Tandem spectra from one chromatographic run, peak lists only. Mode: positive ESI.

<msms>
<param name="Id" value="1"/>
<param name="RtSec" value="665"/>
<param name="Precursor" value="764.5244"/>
<mz>764.5290 467.3085 186.1245 409.2664 737.4968 215.1450 438.2875 175.1351 233.1756 273.1895 248.1660 117.0905 447.2924 247.8262 244.1636 679.4648 525.3577 380.2402 157.1026 496.3258 351.2209 563.3751 177.1220 302.7093 621.4156 267.1741 331.2232 680.4572</mz>
<intensity>100 21 19 15 14 14 13 13 12 12 11 11 11 11 10 10 10 9 9 9 9 9 8 8 8 8 7 7</intensity>
</msms>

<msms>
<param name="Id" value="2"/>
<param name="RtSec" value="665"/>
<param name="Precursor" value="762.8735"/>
<mz>186.1196 157.1213 233.1735 447.2978 409.2701 380.2484 244.1673 248.1684 437.2788 273.1832 175.1344 247.8292 117.0914 409.7679 215.1453 438.2935 467.8126 389.2555 302.7079 505.3311 525.3533 206.1408 496.3139 305.8684 554.8762 737.5074 679.4673 438.7919</mz>
<intensity>100 100 95 81 76 75 74 69 67 66 61 60 60 55 53 53 52 44 43 43 43 42 41 40 40 40 39 38</intensity>
</msms>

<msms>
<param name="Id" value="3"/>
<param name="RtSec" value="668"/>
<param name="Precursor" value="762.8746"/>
<mz>273.1858 186.1243 380.2431 496.3267 244.1643 215.1452 157.1052 175.1324 409.2684 447.2921 467.8071 438.2887 233.1719 505.3265 325.2143 117.0898 467.3081 737.4937 409.7724 525.3441 438.7886 247.8314 621.4266 389.2538 526.3474 563.3686 679.4567 302.2084</mz>
<intensity>100 93 88 83 78 75 75 75 75 71 69 67 66 62 57 56 56 56 53 53 52 50 50 49 45 44 43 42</intensity>
</msms>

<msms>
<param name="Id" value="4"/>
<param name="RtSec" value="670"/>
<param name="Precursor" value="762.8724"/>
<mz>438.2849 186.1221 215.1469 273.1859 737.4932 244.1656 175.1344 247.8287 233.1740 505.3363 248.1649 157.1211 206.1404 331.2269 467.3105 380.2488 679.4744 563.3723 525.3509 496.3263 583.3971 351.2207 447.2939 302.2076 409.7699 554.3698 267.1780 117.0906</mz>
<intensity>100 71 65 59 56 54 49 47 44 42 40 38 38 37 37 36 35 35 34 33 32 32 30 30 30 28 28 27</intensity>
</msms>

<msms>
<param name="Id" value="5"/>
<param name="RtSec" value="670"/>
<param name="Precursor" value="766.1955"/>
<mz>764.5274 764.1931 467.8120 186.1244 247.8295 583.8945 409.2701 273.1912 525.3445 389.2530 438.2894 679.4553 621.4126 267.1773 157.1112 228.8156 467.3022 738.5039 117.0904 496.3255 737.4977 380.7505 554.8682 215.1496 233.1781 409.7726 218.9196 496.8224</mz>
<intensity>100 79 11 11 10 9 8 8 7 7 7 6 6 6 5 5 5 5 5 5 5 5 5 5 5 5 4 4</intensity>
</msms>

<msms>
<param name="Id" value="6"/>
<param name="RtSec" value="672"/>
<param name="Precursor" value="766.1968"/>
<mz>764.5278 764.1911 380.2484 305.8717 273.1841 267.1795 216.9210 233.1748 409.2676 467.3084 438.2834 496.3311 467.8160 157.1219 215.1470 247.8254 679.4651 325.2189 496.8390 383.2677 244.1765 554.3763 447.2917 389.2444 737.5135 525.8578 766.1978 218.9227</mz>
<intensity>100 55 9 9 9 9 9 8 8 7 7 6 6 6 6 5 5 5 5 5 5 5 4 4 4 4 4 4</intensity>
</msms>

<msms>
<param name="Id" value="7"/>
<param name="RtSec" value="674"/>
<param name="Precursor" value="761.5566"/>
<mz>244.1660 438.2834 186.1253 409.2638 467.3075 525.3486 679.4538 505.3351 447.2982 233.1740 117.0902 273.1870 380.2477 157.1219 215.1435 247.8300 389.2543 737.5039 248.1639 525.8524 226.9523 467.8078 409.7629 621.4179 216.9201 554.3703 267.1736 302.2046</mz>
<intensity>100 84 81 72 66 57 56 54 52 51 50 50 49 49 47 47 45 43 42 40 39 36 36 33 32 31 30 28</intensity>
</msms>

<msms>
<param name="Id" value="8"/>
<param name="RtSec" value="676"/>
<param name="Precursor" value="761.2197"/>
<mz>247.8302 175.1319 186.1208 117.0899 438.2937 244.1694 115.0759 215.1426 273.1864 267.1783 525.3496 389.2512 409.2722 99.0778 447.2925 505.3444 679.4631 302.2071 737.4972 380.2393 438.7938 233.1792 525.8536 467.3159 255.1581 305.8727 216.9186 563.3665</mz>
<intensity>100 83 79 57 53 51 48 47 47 45 44 44 40 39 38 38 37 36 35 34 33 31 29 29 28 27 27 27</intensity>
</msms>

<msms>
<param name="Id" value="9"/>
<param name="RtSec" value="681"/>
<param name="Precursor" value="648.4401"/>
<mz>648.4411 175.1319 186.1221 117.0924 447.2950 438.2849 244.1627 409.2650 389.2578 233.1746 505.3357 409.7666 467.3030 429.2847 563.3738 313.2005 621.4297 438.7957 380.2453 270.9745 157.1096 215.1471 226.9519 302.2044 273.1875 351.2132 234.1795 503.3233</mz>
<intensity>100 14 13 11 10 10 10 10 9 8 7 7 7 7 7 6 6 6 6 5 5 5 5 5 5 5 5 5</intensity>
</msms>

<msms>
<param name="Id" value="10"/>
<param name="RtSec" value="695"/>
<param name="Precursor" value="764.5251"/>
<mz>764.5267 186.1230 273.1861 409.2659 247.8283 438.7890 737.5024 302.2080 244.1677 525.3478 267.1804 467.3130 117.0896 447.2969 389.2461 233.1752 505.3348 467.8056 438.2930 157.1098 496.3282 679.4532 621.4180 409.7664 215.1464 371.2375 496.8286 177.1161</mz>
<intensity>100 11 10 8 7 6 6 6 6 6 6 5 5 5 5 5 5 5 5 5 5 5 5 4 4 4 4 4</intensity>
</msms>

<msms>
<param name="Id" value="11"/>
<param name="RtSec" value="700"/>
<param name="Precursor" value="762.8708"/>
<mz>215.1444 186.1225 447.2872 273.1832 621.4192 117.0916 233.1677 496.3061 420.8919 438.2805 244.1696 267.1771 175.1313 157.1239 438.7902 467.3005 380.2483 639.4724 226.9535 679.4599 737.5008 496.3358 157.1031 216.9199 255.1582 408.2592 505.3549 286.8545</mz>
<intensity>100 95 81 66 64 59 57 57 57 56 56 54 53 52 50 50 48 46 46 46 43 42 40 38 37 37 36 36</intensity>
</msms>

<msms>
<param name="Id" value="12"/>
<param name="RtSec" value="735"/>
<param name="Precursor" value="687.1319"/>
<mz>687.1353 409.2648 447.2876 175.1308 215.1432 244.1650 438.2831 389.2502 679.4576 273.1843 685.4281 186.1206 496.3170 621.4149 233.1762 505.3340 117.0922 331.2279 247.8246 267.1802 313.1949 216.9207 622.4121 503.3217 680.4507 226.9497 380.7494 291.2140</mz>
<intensity>100 43 35 34 32 27 27 26 26 26 26 25 25 22 21 18 17 17 17 17 16 16 14 13 12 11 11 11</intensity>
</msms>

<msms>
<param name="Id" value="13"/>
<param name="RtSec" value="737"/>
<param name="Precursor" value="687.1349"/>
<mz>687.1356 186.1238 447.2946 244.1665 685.4324 175.1283 247.8300 389.2521 409.2726 215.1429 117.0921 302.2060 505.3262 679.4595 438.2903 563.3704 496.8312 233.1703 273.1916 380.2407 621.4162 409.7646 503.3237 226.9526 380.7411 448.2880 157.1172 554.8753</mz>
<intensity>100 42 33 26 25 25 24 21 21 20 20 18 18 16 16 15 15 14 14 12 12 12 10 10 10 9 9 9</intensity>
</msms>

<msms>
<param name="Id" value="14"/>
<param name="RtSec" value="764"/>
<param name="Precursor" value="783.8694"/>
<mz>783.8694 186.1245 409.2679 244.1623 438.2827 467.3120 157.1217 389.2488 496.3242 409.7630 215.1446 248.1637 233.1702 383.2588 467.8034 621.4130 247.8304 175.1277 273.1850 526.3488 563.3754 226.9523 197.1117 342.2133 679.4573 370.2484 737.4733 117.0880</mz>
<intensity>100 45 36 30 29 28 26 23 23 22 19 19 19 18 16 16 16 15 15 14 14 13 12 12 12 11 11 11</intensity>
</msms>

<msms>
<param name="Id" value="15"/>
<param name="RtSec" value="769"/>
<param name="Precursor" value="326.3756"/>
<mz>186.2210 326.3756 187.2226 184.2050</mz>
<intensity>100 95 20 9</intensity>
</msms>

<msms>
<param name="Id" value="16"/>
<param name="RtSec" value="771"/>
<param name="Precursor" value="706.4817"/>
<mz>706.4830 186.1217 380.2399 447.2914 467.3068 117.0898 215.1451 157.1226 438.2803 247.8306 175.1303 351.2227 244.1665 409.2630 621.4155 525.3441 496.8301 409.7672 233.1771 505.3389 679.4583 389.2466 267.1737 563.3691 273.1876 467.7986 583.3704 302.2079</mz>
<intensity>100 17 13 12 11 11 11 11 10 9 8 7 7 7 7 7 6 6 6 5 5 5 5 5 5 4 4 4</intensity>
</msms>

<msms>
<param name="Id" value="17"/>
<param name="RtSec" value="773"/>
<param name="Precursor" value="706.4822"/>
<mz>706.4815 438.2900 247.8290 467.3072 409.2656 244.1644 273.1865 175.1325 186.1228 505.3389 215.1447 389.2492 447.2957 679.4498 380.2471 157.1028 621.4164 117.0906 267.1746 496.3248 325.2148 351.2291 409.7670 351.7241 233.1769 380.7442 438.7842 525.3622</mz>
<intensity>100 13 11 11 10 9 8 8 8 7 7 7 6 6 6 6 5 5 5 5 4 4 4 4 4 4 4 4</intensity>
</msms>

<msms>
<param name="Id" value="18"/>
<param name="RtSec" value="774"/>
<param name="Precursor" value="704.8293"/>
<mz>186.1232 467.3093 409.2691 380.2410 244.1650 496.3252 175.1303 226.9508 247.8298 438.2843 215.1446 679.4521 505.3369 233.1772 447.2881 389.2486 157.1011 362.9279 273.1895 302.2065 438.7885 467.8145 409.7645 622.4153 115.0754 313.1990 248.1621 466.3007</mz>
<intensity>100 59 46 45 43 38 37 35 34 34 33 33 31 31 31 28 28 28 27 23 23 20 20 19 19 18 17 17</intensity>
</msms>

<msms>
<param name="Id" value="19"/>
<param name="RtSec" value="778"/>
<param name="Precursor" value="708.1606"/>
<mz>706.4839 706.1459 186.1230 215.1421 447.2953 247.8286 273.1852 438.2881 409.2631 389.2516 351.2190 467.3045 496.8265 409.7614 554.8690 380.2416 621.4210 244.1650 331.7302 583.3790 496.3343 248.1700 563.3618 564.3812</mz>
<intensity>100 95 10 9 6 5 5 4 4 4 4 3 3 3 3 3 3 3 2 2 2 2 2 2</intensity>
</msms>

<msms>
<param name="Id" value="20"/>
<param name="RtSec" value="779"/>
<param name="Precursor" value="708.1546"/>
<mz>706.4806 706.1478 186.1248 247.8240 389.2487 467.3028 244.1635 409.2660 496.8264 215.1465 525.8461 467.8112 115.0750 447.3018 175.1322 563.3734 157.1030 438.2832 680.4545 526.3513 157.1161 380.7468 679.4651 410.2794 554.8729 117.0895 267.1712</mz>
<intensity>100 94 5 4 4 4 4 4 3 3 3 3 3 3 3 3 3 3 2 2 2 2 2 2 2 2 2</intensity>
</msms>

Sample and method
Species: Mus musculus
Mass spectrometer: maXis
Study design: Mouse fecal samples were collected longitudinally before and after antibiotic treatment, with mice gavaged with different bile acids. The design follows each mouse over time: pre-antibiotic, during treatment, and recovery.
Preparation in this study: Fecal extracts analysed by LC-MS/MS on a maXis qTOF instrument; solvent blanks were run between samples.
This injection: time: 48 hours; treatment: antibiotics (ampicillin, vancomycin, neomycin, metronidazole) and bile acid gavage; material: feces; method: maXis qTOF, LC-MS/MS
Data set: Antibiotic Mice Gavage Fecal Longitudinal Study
